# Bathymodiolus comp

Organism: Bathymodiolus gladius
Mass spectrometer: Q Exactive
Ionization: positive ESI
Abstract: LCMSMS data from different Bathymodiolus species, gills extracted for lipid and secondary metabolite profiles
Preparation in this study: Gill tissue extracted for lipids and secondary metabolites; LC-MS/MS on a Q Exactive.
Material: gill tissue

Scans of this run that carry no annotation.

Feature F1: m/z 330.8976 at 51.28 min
98.985  15
240.866  4
258.877  17
268.263  13
269.267  100
270.270  9
284.856  6
302.867  22

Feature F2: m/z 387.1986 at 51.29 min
57.071  5
59.050  6
59.061  4
60.082  6
69.070  4
84.960  3
90.977  7
149.023  25
191.032  5
212.952  21
230.963  5
247.094  17
256.942  18
263.088  15
274.953  100
275.956  6
278.113  5
287.146  84
288.151  3
292.964  5
297.167  3
299.185  3
321.143  6
372.762  4
387.197  50

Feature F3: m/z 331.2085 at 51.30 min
98.984  14
240.866  4
258.877  20
268.263  13
269.267  80
270.270  11
284.856  6
302.867  24
331.209  100

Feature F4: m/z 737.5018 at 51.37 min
59.050  4
90.977  8
125.887  2
174.972  2
184.075  2
220.936  3
434.354  2
737.504  100

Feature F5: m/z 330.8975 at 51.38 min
98.984  16
240.866  4
258.877  19
268.263  14
269.266  100
270.270  10
284.856  6
302.867  22

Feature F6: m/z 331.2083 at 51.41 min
98.985  15
240.866  4
258.877  20
268.263  13
269.267  83
270.270  11
284.856  7
302.867  24
331.209  100

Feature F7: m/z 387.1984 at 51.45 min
57.071  7
59.050  6
59.061  4
60.082  7
69.070  5
84.960  3
90.977  9
111.117  3
149.023  26
191.032  6
212.952  20
230.963  4
247.094  17
256.942  21
263.089  17
274.953  100
275.957  5
278.113  5
287.146  90
288.148  5
292.962  6
297.167  6
299.185  3
321.142  5
342.796  4
346.791  3
372.762  5
387.197  52

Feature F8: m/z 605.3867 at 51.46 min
90.977  5
105.004  1
329.748  1
330.862  1
356.823  1
364.773  1
427.278  1
541.440  1
563.650  1
605.386  100

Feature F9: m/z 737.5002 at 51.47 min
59.050  4
90.977  4
128.095  2
138.128  2
184.074  3
253.897  2
290.754  2
332.855  2
737.503  100

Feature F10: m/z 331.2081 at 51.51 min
98.985  14
240.867  3
258.877  21
268.263  13
269.267  77
270.270  11
284.856  6
302.867  22
331.209  100

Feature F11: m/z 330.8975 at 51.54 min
98.985  16
240.867  3
258.877  19
268.263  14
269.267  100
270.270  9
284.856  6
302.867  24

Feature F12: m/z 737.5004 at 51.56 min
59.050  4
70.880  2
80.948  2
90.977  9
184.073  3
217.765  2
265.744  2
307.243  2
385.712  2
407.981  2
566.342  2
729.186  2
737.503  100

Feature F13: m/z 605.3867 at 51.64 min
50.038  1
59.050  2
66.954  1
80.948  1
87.044  1
89.060  2
90.977  3
117.116  1
247.116  1
326.802  1
435.477  1
507.987  1
605.387  100

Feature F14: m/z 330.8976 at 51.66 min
98.985  16
240.866  4
258.877  18
268.263  15
269.266  100
270.269  9
284.856  6
302.867  22

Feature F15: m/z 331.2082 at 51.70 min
98.984  17
240.866  4
258.877  20
268.263  13
269.266  82
270.270  12
284.856  7
302.867  24
303.867  3
331.209  100

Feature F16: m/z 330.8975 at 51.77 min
98.985  17
240.866  3
258.877  19
268.263  15
269.267  100
270.270  9
284.856  6
302.867  21

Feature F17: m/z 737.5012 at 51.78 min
74.007  2
90.977  9
157.141  2
184.074  4
391.130  2
457.457  2
657.973  2
704.818  2
725.064  2
737.504  100

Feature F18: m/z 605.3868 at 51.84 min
59.050  1
80.948  1
81.070  1
90.977  2
130.978  1
584.393  1
605.386  100

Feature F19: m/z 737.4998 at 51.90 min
59.050  2
90.977  9
93.070  2
184.075  3
202.011  2
429.827  2
429.945  2
737.504  100

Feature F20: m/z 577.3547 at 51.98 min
64.923  2
64.927  2
65.002  1
90.920  2
90.977  5
137.959  2
236.952  2
272.872  4
302.863  2
354.831  2
486.016  2
497.281  4
501.672  2
505.329  2
577.352  100

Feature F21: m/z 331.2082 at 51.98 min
98.985  16
240.867  4
258.877  20
268.263  12
269.267  77
270.270  12
284.856  7
302.867  24
331.209  100

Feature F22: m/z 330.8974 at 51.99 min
98.984  14
240.866  4
258.877  17
268.263  15
269.266  100
270.269  10
284.855  5
302.867  22

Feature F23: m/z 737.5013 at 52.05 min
58.992  1
59.050  3
90.977  9
184.073  2
240.004  2
265.949  2
459.134  2
504.102  2
519.261  2
639.753  2
686.480  2
737.503  100

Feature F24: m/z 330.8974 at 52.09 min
98.984  18
258.877  19
268.263  15
269.266  100
270.270  9
284.856  6
302.867  23

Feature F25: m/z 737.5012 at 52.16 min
59.050  3
90.977  5
146.981  2
154.094  2
184.074  4
380.339  3
737.504  100

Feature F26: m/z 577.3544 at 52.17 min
60.897  1
66.956  14
90.977  8
132.943  2
272.874  8
297.056  2
429.273  2
468.324  2
487.322  4
497.279  4
505.336  4
577.352  100

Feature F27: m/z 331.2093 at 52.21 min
98.985  16
240.867  4
258.878  25
268.264  12
269.267  79
270.270  12
284.857  7
302.868  28
303.868  3
331.210  100

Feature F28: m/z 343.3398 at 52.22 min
57.071  7
59.032  6
61.011  5
71.086  4
73.048  12
75.027  16
77.043  21
79.022  7
81.070  4
83.086  5
91.058  41
93.037  52
95.086  4
97.102  7
105.074  18
111.117  5
119.089  8
133.105  5
147.120  4
161.136  4
208.877  6
243.085  7
270.876  7
274.873  7
282.244  100
282.278  9
283.247  8
333.248  6

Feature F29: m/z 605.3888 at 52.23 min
66.899  12
69.936  1
80.948  2
90.977  5
400.170  1
416.234  1
524.508  1
571.760  2
605.387  100

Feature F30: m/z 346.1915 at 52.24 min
57.071  4
69.071  5
81.071  4
83.086  4
95.086  4
97.101  3
109.101  4
210.873  4
212.872  9
229.105  4
255.156  8
266.247  11
270.877  4
272.873  4
273.167  6
274.872  7
276.801  3
284.258  100
285.262  25
287.146  7
338.801  7
343.162  4
346.192  36

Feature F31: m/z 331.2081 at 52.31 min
98.985  15
240.866  4
258.877  21
268.263  12
269.267  80
270.270  12
284.856  7
302.867  26
303.867  2
331.209  100

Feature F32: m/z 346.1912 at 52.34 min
57.071  4
69.070  4
81.070  4
83.086  5
90.977  4
95.086  4
97.102  3
109.101  3
210.874  4
212.871  6
229.105  3
253.020  3
255.156  10
266.247  12
270.875  5
272.875  4
273.168  5
274.871  8
276.800  4
284.258  100
285.261  26
287.145  7
338.800  6
343.161  5
346.192  35

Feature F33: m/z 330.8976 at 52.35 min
98.985  16
258.877  18
268.263  15
269.266  100
270.270  9
284.856  6
302.867  21

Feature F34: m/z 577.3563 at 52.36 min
81.070  2
90.977  6
302.865  2
317.803  2
497.278  4
505.331  3
521.816  2
577.351  100

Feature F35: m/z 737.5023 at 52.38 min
59.050  3
78.984  2
81.070  2
90.977  9
102.027  2
184.074  4
322.688  2
444.824  2
457.743  2
737.501  100

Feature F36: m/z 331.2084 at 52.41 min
98.985  14
240.866  3
258.877  20
268.263  12
269.267  77
270.270  11
284.856  6
302.867  22
303.867  3
331.209  100

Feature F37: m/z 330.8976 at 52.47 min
98.984  15
240.866  3
258.877  18
268.263  15
269.267  100
270.270  9
284.856  6
302.867  20

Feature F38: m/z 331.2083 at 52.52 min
98.985  14
240.866  4
258.877  22
268.263  12
269.267  78
270.270  11
284.856  7
302.867  26
303.867  3
331.209  100

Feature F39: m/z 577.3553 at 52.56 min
84.965  1
90.977  7
186.008  2
272.872  7
302.861  2
460.754  2
497.274  9
517.336  2
577.352  100

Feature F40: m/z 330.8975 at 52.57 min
98.984  16
240.866  3
258.877  19
268.263  13
269.266  100
270.270  10
284.856  6
302.867  22

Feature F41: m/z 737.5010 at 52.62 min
59.050  4
90.977  11
184.074  3
476.475  2
531.933  2
737.502  100

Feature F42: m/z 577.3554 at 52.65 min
66.899  14
90.977  4
100.885  2
238.792  2
247.228  1
302.862  2
327.791  2
454.254  2
460.755  2
497.275  7
577.352  100

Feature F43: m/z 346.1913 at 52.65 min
69.070  3
81.070  4
83.086  4
95.086  6
97.101  4
109.101  3
210.872  4
212.871  5
229.104  4
255.157  8
266.248  10
270.876  5
272.874  4
273.168  5
274.871  8
284.258  100
285.261  24
287.146  7
338.801  6
343.163  5
346.192  32

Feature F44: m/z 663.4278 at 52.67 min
53.932  2
59.050  4
90.977  9
184.073  3
308.936  2
508.326  2
569.664  2
663.428  100

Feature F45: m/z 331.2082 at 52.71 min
98.985  13
240.866  4
258.877  20
268.263  12
269.267  78
270.270  12
284.856  7
302.867  26
303.867  3
331.209  100

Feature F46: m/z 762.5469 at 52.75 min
59.050  3
86.097  3
90.977  7
95.020  2
101.903  1
184.073  11
293.912  2
352.101  2
579.441  6
720.344  2
762.549  100

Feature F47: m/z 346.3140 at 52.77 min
57.071  3
81.070  3
83.086  3
90.977  5
95.086  4
97.101  3
109.101  4
208.877  4
210.873  7
212.871  10
235.009  5
253.020  4
266.248  12
270.876  7
272.873  6
274.871  12
276.801  3
284.258  100
285.261  38
338.800  9

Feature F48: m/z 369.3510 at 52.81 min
57.071  14
69.071  15
71.086  15
81.070  34
83.086  25
93.070  10
95.086  41
97.101  15
107.086  13
109.101  43
111.117  14
121.101  18
123.117  22
133.101  13
135.117  51
147.117  74
149.132  27
161.132  68
175.148  33
189.164  17
201.164  13
203.180  13
215.179  19
233.227  10
243.210  18
257.227  13
259.241  16
369.350  100

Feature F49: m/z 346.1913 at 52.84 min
69.070  4
81.070  5
83.086  3
90.977  4
95.086  4
97.102  4
208.877  3
210.873  5
212.872  6
229.105  4
255.157  7
266.247  10
270.878  5
272.873  4
273.167  5
274.871  8
284.258  100
285.261  28
287.147  6
338.800  5
343.159  3
346.192  34

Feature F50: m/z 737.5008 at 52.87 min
59.050  3
90.977  3
95.086  2
97.976  2
147.159  2
184.074  10
384.471  2
737.505  100

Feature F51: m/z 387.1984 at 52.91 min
57.071  4
59.050  7
59.061  5
60.082  8
69.071  4
84.960  4
90.977  8
111.117  4
149.023  27
191.031  6
212.952  22
230.962  7
247.094  22
256.942  20
263.089  16
274.953  100
275.956  6
278.112  8
287.146  92
288.150  6
292.963  6
297.168  4
321.142  5
342.798  3
346.792  4
372.762  5
387.197  52
